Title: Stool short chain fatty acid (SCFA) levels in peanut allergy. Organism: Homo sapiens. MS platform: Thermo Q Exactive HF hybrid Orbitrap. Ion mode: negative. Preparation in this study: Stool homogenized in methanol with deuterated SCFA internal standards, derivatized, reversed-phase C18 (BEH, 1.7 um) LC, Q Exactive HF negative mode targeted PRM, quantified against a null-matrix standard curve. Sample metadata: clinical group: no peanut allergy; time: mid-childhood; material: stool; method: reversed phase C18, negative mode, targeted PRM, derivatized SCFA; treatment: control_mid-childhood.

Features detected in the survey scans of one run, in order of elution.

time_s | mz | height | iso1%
349 | 159.893 | 1.2e4 | -
349 | 388.891 | 1.2e4 | -
349 | 199.001 | 9.7e3 | -
349 | 312.935 | 8.3e3 | -
349 | 215.066 | 7.7e3 | -
349 | 292.945 | 2.5e4 | -
349 | 202.960 | 1.0e4 | -
349 | 166.942 | 9.8e3 | -
349 | 367.906 | 9.2e3 | -
349 | 244.939 | 6.7e3 | -
349 | 292.870 | 1.4e4 | -
349 | 464.166 | 1.3e4 | -
349 | 325.861 | 1.2e4 | -
349 | 200.940 | 9.3e3 | -
349 | 212.886 | 8.1e3 | -
349 | 237.955 | 7.8e3 | -
349 | 158.892 | 7.5e3 | -
349 | 259.909 | 6.4e3 | -
349 | 216.908 | 5.9e3 | -
350 | 447.176 | 1.2e4 | -
350 | 154.013 | 6.2e3 | -
350 | 356.923 | 1.3e4 | -
350 | 292.986 | 1.1e4 | -
350 | 181.931 | 9.1e3 | -
350 | 235.989 | 9.0e3 | -
350 | 168.946 | 8.9e3 | -
350 | 437.848 | 8.0e3 | -
350 | 369.860 | 7.2e3 | -
350 | 200.997 | 6.1e3 | -
350 | 209.934 | 1.0e4 | -
350 | 175.060 | 6.7e3 | -
351 | 488.828 | 6.0e3 | -
351 | 358.860 | 1.4e4 | -
351 | 273.134 | 9.1e3 | -
351 | 282.073 | 6.9e3 | -
351 | 319.888 | 6.2e3 | -
351 | 195.063 | 8.5e3 | -
351 | 432.865 | 7.4e3 | -
351 | 219.845 | 7.3e3 | -
351 | 308.911 | 7.1e3 | -
351 | 430.928 | 6.1e3 | -
351 | 301.075 | 5.9e3 | -
351 | 333.877 | 5.9e3 | -
351 | 393.893 | 5.8e3 | -
352 | 244.960 | 1.1e4 | -
352 | 250.046 | 1.0e4 | -
352 | 201.076 | 9.8e3 | -
352 | 151.039 | 9.2e3 | -
352 | 337.888 | 8.3e3 | -
352 | 231.087 | 8.0e3 | -
352 | 315.877 | 6.6e3 | -
352 | 240.910 | 1.2e4 | -
352 | 287.905 | 7.3e3 | -
352 | 198.922 | 6.8e3 | -
352 | 194.936 | 5.8e3 | -
352 | 267.847 | 1.6e4 | -
352 | 169.049 | 9.7e3 | -
352 | 403.878 | 8.4e3 | -
352 | 279.954 | 7.6e3 | -
352 | 312.875 | 7.4e3 | -
352 | 216.888 | 7.2e3 | -
352 | 267.923 | 6.7e3 | -
353 | 305.917 | 8.9e3 | -
353 | 187.941 | 6.9e3 | -
353 | 225.915 | 8.4e3 | -
353 | 274.960 | 6.5e3 | -
353 | 187.888 | 6.4e3 | -
353 | 233.917 | 6.1e3 | -
353 | 195.810 | 6.0e3 | -
353 | 213.872 | 6.0e3 | -
354 | 351.094 | 1.0e4 | -
354 | 249.918 | 7.9e3 | -
354 | 175.060 | 6.6e3 | -
354 | 343.893 | 8.9e3 | -
354 | 192.970 | 6.1e3 | -
354 | 168.947 | 7.6e3 | -
354 | 259.816 | 6.6e3 | -
354 | 325.184 | 6.6e3 | -
354 | 162.907 | 6.3e3 | -
354 | 243.010 | 6.2e3 | -
355 | 165.893 | 7.2e3 | -
355 | 191.930 | 7.0e3 | -
355 | 333.915 | 6.7e3 | -
355 | 444.891 | 6.3e3 | -
355 | 301.129 | 6.2e3 | -
355 | 306.877 | 6.0e3 | -
355 | 197.922 | 8.1e3 | -
355 | 318.952 | 6.2e3 | -
355 | 158.892 | 6.0e3 | -
355 | 352.912 | 5.7e3 | -
355 | 430.860 | 1.1e4 | -
355 | 233.946 | 1.1e4 | -
355 | 220.870 | 6.2e3 | -
355 | 315.877 | 6.0e3 | -
355 | 150.885 | 5.8e3 | -
356 | 293.884 | 2.0e4 | -
356 | 199.899 | 1.8e4 | -
356 | 249.934 | 1.4e4 | -
356 | 168.947 | 7.6e3 | -
356 | 231.862 | 7.1e3 | -
356 | 198.922 | 6.9e3 | -
356 | 184.889 | 6.1e3 | -
356 | 172.867 | 8.4e3 | -
356 | 385.938 | 6.7e3 | -
356 | 329.106 | 6.0e3 | -
356 | 187.872 | 1.4e4 | -
356 | 314.923 | 8.9e3 | -
357 | 257.819 | 1.8e4 | -
357 | 320.890 | 7.7e3 | -
357 | 238.870 | 8.2e3 | -
357 | 172.829 | 7.3e3 | -
357 | 426.848 | 6.2e3 | -
357 | 197.807 | 8.2e3 | -
358 | 291.073 | 1.6e4 | -
358 | 322.892 | 6.6e3 | -
358 | 161.044 | 6.5e3 | -
358 | 313.880 | 6.3e3 | -
358 | 239.896 | 5.9e3 | -
358 | 255.821 | 1.9e4 | -
358 | 354.069 | 1.6e4 | -
358 | 222.905 | 1.4e4 | -
358 | 309.869 | 1.2e4 | -
358 | 416.241 | 1.0e4 | -
358 | 315.863 | 9.9e3 | -
358 | 411.854 | 7.6e3 | -
358 | 246.923 | 6.3e3 | -
358 | 173.936 | 5.8e3 | -
358 | 341.088 | 1.7e4 | -
358 | 175.060 | 7.7e3 | -
358 | 345.864 | 7.4e3 | -
358 | 261.850 | 7.3e3 | -
358 | 250.046 | 6.8e3 | -
358 | 291.874 | 6.7e3 | -
358 | 299.113 | 5.9e3 | -
359 | 337.078 | 1.2e4 | -
359 | 160.891 | 8.4e3 | -
359 | 241.107 | 8.4e3 | -
359 | 235.861 | 8.2e3 | -
359 | 319.889 | 7.4e3 | -
359 | 326.879 | 7.3e3 | -
359 | 373.132 | 6.3e3 | -
359 | 200.997 | 1.9e4 | -
359 | 234.157 | 7.2e3 | -
359 | 164.835 | 6.6e3 | -
359 | 384.874 | 7.4e3 | -
359 | 160.841 | 1.9e4 | -
359 | 209.918 | 7.0e3 | -
359 | 231.087 | 6.7e3 | -
359 | 282.879 | 6.0e3 | -
360 | 174.914 | 1.8e4 | -
360 | 293.125 | 7.0e3 | -
360 | 285.097 | 7.0e3 | -
360 | 196.884 | 5.8e3 | -
360 | 189.870 | 1.0e4 | -
360 | 390.874 | 7.1e3 | -
360 | 157.862 | 7.1e3 | -
360 | 321.942 | 6.1e3 | -
360 | 164.045 | 8.4e3 | -
360 | 366.874 | 7.0e3 | -
360 | 239.122 | 6.1e3 | -
361 | 269.048 | 7.9e3 | -
361 | 155.873 | 7.1e3 | -
361 | 433.836 | 6.0e3 | -
361 | 181.017 | 5.8e3 | -
361 | 259.118 | 5.8e3 | -
361 | 399.115 | 9.6e3 | -
361 | 168.947 | 8.1e3 | -
361 | 356.940 | 6.0e3 | -
361 | 216.888 | 6.6e3 | -
361 | 336.120 | 1.2e4 | -
361 | 235.989 | 7.9e3 | -
361 | 308.911 | 6.6e3 | -
361 | 460.856 | 6.0e3 | -
362 | 317.892 | 1.5e4 | -
362 | 284.088 | 9.4e3 | -
362 | 313.880 | 6.5e3 | -
362 | 372.096 | 6.3e3 | -
362 | 268.920 | 8.1e3 | -
362 | 464.868 | 6.7e3 | -
362 | 373.904 | 6.2e3 | -
362 | 324.942 | 7.5e3 | -
362 | 373.132 | 5.8e3 | -
363 | 265.850 | 2.2e4 | -
363 | 191.930 | 6.5e3 | -
363 | 306.858 | 6.2e3 | -
363 | 289.890 | 6.2e3 | -
363 | 197.081 | 6.0e3 | -
363 | 366.874 | 6.5e3 | -
363 | 299.113 | 6.3e3 | -
363 | 317.921 | 6.3e3 | -
363 | 180.911 | 9.5e3 | -
363 | 220.923 | 7.1e3 | -
363 | 279.954 | 6.8e3 | -
363 | 176.899 | 6.3e3 | -
364 | 311.168 | 7.0e3 | -
364 | 201.112 | 6.8e3 | -
364 | 213.076 | 6.6e3 | -
364 | 333.877 | 6.2e3 | -
364 | 161.044 | 6.1e3 | -
364 | 199.001 | 5.9e3 | -
364 | 387.876 | 7.3e3 | -
365 | 267.886 | 9.5e3 | -
365 | 188.887 | 7.8e3 | -
365 | 367.906 | 6.3e3 | -
365 | 322.892 | 5.8e3 | -
365 | 152.924 | 5.7e3 | -
365 | 168.948 | 8.4e3 | -
365 | 204.966 | 6.1e3 | -
365 | 203.843 | 6.0e3 | -
365 | 208.934 | 1.9e4 | -
365 | 320.890 | 7.9e3 | -
365 | 423.842 | 6.7e3 | -
365 | 350.923 | 6.7e3 | -
365 | 433.836 | 6.0e3 | -
366 | 240.993 | 1.3e4 | -
366 | 261.134 | 1.1e4 | -
366 | 238.870 | 8.5e3 | -
366 | 324.036 | 6.1e3 | -
366 | 173.936 | 6.0e3 | -
366 | 181.931 | 7.5e3 | -
366 | 168.947 | 6.5e3 | -
366 | 383.851 | 6.1e3 | -
366 | 157.086 | 5.8e3 | -
366 | 257.984 | 7.7e3 | -
366 | 174.997 | 6.9e3 | -
366 | 470.885 | 6.3e3 | -
366 | 312.875 | 6.0e3 | -
366 | 352.911 | 6.6e3 | -
366 | 355.855 | 6.3e3 | -
367 | 263.889 | 9.3e3 | -
367 | 373.168 | 7.4e3 | -
367 | 295.881 | 7.0e3 | -
367 | 172.829 | 6.8e3 | -
367 | 368.919 | 6.6e3 | -
367 | 153.996 | 1.2e4 | -
367 | 267.923 | 8.4e3 | -
367 | 187.941 | 7.5e3 | -
367 | 191.930 | 7.3e3 | -
367 | 168.947 | 7.1e3 | -
367 | 384.862 | 7.0e3 | -
367 | 259.118 | 6.9e3 | -
367 | 245.102 | 1.6e4 | -
367 | 385.879 | 9.8e3 | -
367 | 218.873 | 6.6e3 | -
367 | 243.010 | 6.0e3 | -
368 | 389.891 | 9.8e3 | -
368 | 180.930 | 9.1e3 | -
368 | 319.889 | 8.5e3 | -
369 | 252.098 | 2.1e4 | -
369 | 187.013 | 9.0e3 | -
369 | 247.889 | 7.7e3 | -
369 | 282.949 | 6.5e3 | -
369 | 203.843 | 6.2e3 | -
369 | 283.064 | 2.3e4 | -
369 | 389.123 | 1.3e4 | -
369 | 197.922 | 7.0e3 | -
369 | 287.113 | 6.5e3 | -
369 | 174.996 | 1.8e4 | -
369 | 369.905 | 8.3e3 | -
369 | 209.918 | 7.7e3 | -
369 | 315.877 | 6.3e3 | -
369 | 186.911 | 6.1e3 | -
369 | 222.919 | 6.1e3 | -
369 | 261.892 | 1.1e4 | -
369 | 161.893 | 6.4e3 | -
370 | 377.866 | 9.9e3 | -
370 | 259.013 | 8.2e3 | -
370 | 207.975 | 6.6e3 | -
370 | 215.066 | 6.6e3 | -
370 | 317.123 | 6.3e3 | -
370 | 430.928 | 6.1e3 | -
370 | 261.850 | 6.9e3 | -
370 | 352.873 | 6.5e3 | -
370 | 196.921 | 6.4e3 | -
370 | 269.048 | 5.9e3 | -
370 | 306.858 | 5.9e3 | -
370 | 301.905 | 5.8e3 | -
370 | 366.874 | 7.1e3 | -
370 | 236.936 | 6.5e3 | -
370 | 259.816 | 6.4e3 | -
370 | 398.886 | 6.0e3 | -
371 | 390.874 | 7.7e3 | -
371 | 460.856 | 6.3e3 | -
371 | 366.930 | 6.8e3 | -
371 | 229.024 | 6.2e3 | -
371 | 384.109 | 1.0e4 | -
371 | 168.948 | 6.7e3 | -
372 | 432.864 | 6.1e3 | -
372 | 406.091 | 1.5e4 | -
372 | 389.101 | 8.8e3 | -
372 | 231.862 | 6.7e3 | -
372 | 261.035 | 6.5e3 | -
372 | 324.942 | 6.3e3 | -
372 | 161.044 | 6.1e3 | -
372 | 241.101 | 1.0e4 | -
372 | 345.864 | 6.8e3 | -
372 | 279.954 | 6.5e3 | -
372 | 173.044 | 5.8e3 | -
373 | 383.851 | 6.4e3 | -
373 | 297.080 | 6.9e3 | -
373 | 200.997 | 5.7e3 | -
373 | 238.083 | 1.5e4 | -
373 | 259.909 | 6.0e3 | -
374 | 219.862 | 1.0e4 | -
374 | 369.860 | 6.5e3 | -
374 | 235.861 | 8.6e3 | -
374 | 220.923 | 7.6e3 | -
374 | 203.843 | 6.0e3 | -
374 | 251.901 | 5.9e3 | -
374 | 321.942 | 5.8e3 | -
374 | 211.097 | 2.0e4 | -
374 | 170.832 | 1.3e4 | -
374 | 168.835 | 8.3e3 | -
374 | 213.872 | 7.6e3 | -
374 | 384.862 | 7.0e3 | -
374 | 452.871 | 6.5e3 | -
374 | 196.894 | 6.4e3 | -
374 | 308.911 | 6.2e3 | -
374 | 152.882 | 6.1e3 | -
374 | 172.829 | 8.2e3 | -
375 | 355.956 | 2.3e4 | -
375 | 214.144 | 8.5e3 | -
375 | 295.881 | 7.2e3 | -
375 | 258.065 | 6.5e3 | -
375 | 287.905 | 6.4e3 | -
375 | 239.122 | 6.1e3 | -
375 | 293.044 | 7.1e3 | -
375 | 155.143 | 7.0e3 | -
375 | 181.931 | 7.0e3 | -
375 | 188.887 | 7.0e3 | -
375 | 325.055 | 1.4e4 | -
375 | 174.084 | 6.6e3 | -
376 | 181.016 | 9.6e3 | -
376 | 197.807 | 8.5e3 | -
376 | 242.874 | 7.6e3 | -
376 | 192.970 | 7.2e3 | -
376 | 345.864 | 6.6e3 | -
376 | 216.888 | 6.0e3 | -
376 | 307.890 | 1.1e4 | -
376 | 400.909 | 7.4e3 | -
376 | 213.076 | 6.5e3 | -
376 | 186.911 | 6.3e3 | -
376 | 312.875 | 6.0e3 | -
376 | 240.924 | 7.6e3 | -
376 | 430.928 | 7.1e3 | -
376 | 158.892 | 5.9e3 | -
376 | 209.012 | 5.9e3 | -
376 | 367.906 | 5.8e3 | -
376 | 155.873 | 7.8e3 | -
376 | 233.917 | 6.1e3 | -
377 | 306.877 | 5.8e3 | -
377 | 199.001 | 7.1e3 | -
377 | 164.835 | 6.5e3 | -
377 | 164.045 | 7.1e3 | -
377 | 452.871 | 5.8e3 | -
377 | 213.037 | 5.8e3 | -
378 | 234.157 | 8.9e3 | -
378 | 370.065 | 1.1e4 | -
378 | 365.073 | 9.4e3 | -
378 | 168.948 | 8.0e3 | -
378 | 338.055 | 7.7e3 | -
378 | 188.887 | 6.2e3 | -
378 | 398.886 | 5.8e3 | -
379 | 426.848 | 7.4e3 | -
379 | 259.909 | 6.6e3 | -
379 | 237.897 | 8.7e3 | -
379 | 235.990 | 7.2e3 | -
379 | 323.900 | 7.1e3 | -
379 | 387.876 | 6.0e3 | -
379 | 444.890 | 7.2e3 | -
379 | 323.099 | 6.9e3 | -
380 | 350.074 | 1.2e4 | -
380 | 186.112 | 7.3e3 | -
380 | 207.011 | 6.1e3 | -
380 | 373.132 | 7.2e3 | -
380 | 284.141 | 7.1e3 | -
380 | 464.868 | 6.1e3 | -
380 | 390.891 | 6.0e3 | -
380 | 307.922 | 5.8e3 | -
380 | 301.129 | 5.8e3 | -
380 | 166.013 | 5.8e3 | -
380 | 185.915 | 5.7e3 | -
380 | 259.118 | 6.9e3 | -
381 | 350.923 | 8.0e3 | -
381 | 219.949 | 7.8e3 | -
381 | 168.948 | 7.3e3 | -
381 | 383.851 | 6.5e3 | -
381 | 167.835 | 1.1e4 | -
381 | 299.113 | 9.9e3 | -
381 | 369.860 | 5.7e3 | -
381 | 495.845 | 5.7e3 | -
381 | 282.073 | 2.6e4 | -
381 | 180.929 | 1.1e4 | -
381 | 263.149 | 1.1e4 | -
381 | 181.015 | 1.0e4 | -
381 | 269.085 | 8.2e3 | -
381 | 238.870 | 7.6e3 | -
381 | 366.930 | 6.9e3 | -
381 | 326.879 | 6.5e3 | -
381 | 196.921 | 6.3e3 | -
